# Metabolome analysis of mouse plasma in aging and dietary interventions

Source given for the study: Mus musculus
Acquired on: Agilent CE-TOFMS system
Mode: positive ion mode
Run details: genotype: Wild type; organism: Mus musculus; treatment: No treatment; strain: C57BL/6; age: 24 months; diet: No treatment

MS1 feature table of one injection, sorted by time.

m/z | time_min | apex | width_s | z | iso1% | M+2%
66.230 | 17.25 | 8.3e3 | 17 | - | - | -
135.024 | 17.25 | 2.8e3 | 8 | - | - | -
162.079 | 17.30 | 3.4e3 | 6 | - | - | -
87.077 | 17.30 | 2.7e3 | 6 | - | - | -
67.026 | 17.31 | 3.3e3 | 7 | - | - | -
241.035 | 17.32 | 9.0e3 | 6 | - | - | -
66.024 | 17.32 | 8.8e3 | 7 | - | - | -
182.033 | 17.32 | 3.3e3 | 55 | - | - | -
66.160 | 17.34 | 1.4e4 | 9 | - | - | -
241.030 | 17.34 | 7.6e3 | 8 | - | - | -
165.063 | 17.34 | 5.8e3 | 141 | - | - | -
297.239 | 17.34 | 2.6e3 | 19 | - | - | -
66.794 | 17.35 | 3.8e3 | 3 | - | - | -
84.959 | 17.35 | 2.8e3 | 11 | - | - | -
66.634 | 17.36 | 4.3e3 | 5 | - | - | -
68.023 | 17.37 | 3.9e3 | 22 | - | - | -
83.149 | 17.39 | 2.6e3 | 21 | - | - | -
205.190 | 17.40 | 9.8e3 | 4 | - | - | -
87.080 | 17.40 | 2.6e3 | 10 | - | - | -
288.263 | 17.41 | 6.3e3 | 51 | 1 | 28 | -
116.986 | 17.42 | 4.9e3 | 4 | - | - | -
93.049 | 17.42 | 3.2e3 | 6 | - | - | -
66.230 | 17.43 | 8.3e3 | 5 | - | - | -
177.105 | 17.45 | 3.7e3 | 5 | - | - | -
158.089 | 17.46 | 3.2e3 | 234 | - | - | -
55.037 | 17.47 | 1.1e4 | 13 | - | - | -
162.991 | 17.50 | 4.5e3 | 21 | - | - | -
135.023 | 17.50 | 3.4e3 | 25 | - | - | -
84.963 | 17.50 | 2.7e3 | 17 | - | - | -
165.014 | 17.50 | 2.7e3 | 55 | - | - | -
385.291 | 17.50 | 2.6e3 | 80 | - | - | -
116.996 | 17.51 | 5.6e3 | 5 | - | - | -
135.028 | 17.55 | 2.9e3 | 17 | - | - | -
425.212 | 17.57 | 6.3e3 | 3 | - | - | -
66.301 | 17.58 | 7.0e3 | 5 | - | - | -
66.465 | 17.58 | 5.8e3 | 7 | - | - | -
107.069 | 17.59 | 3.9e3 | 6 | - | - | -
83.149 | 17.59 | 2.8e3 | 27 | - | - | -
66.160 | 17.64 | 1.3e4 | 11 | - | - | -
66.196 | 17.64 | 1.0e4 | 7 | - | - | -
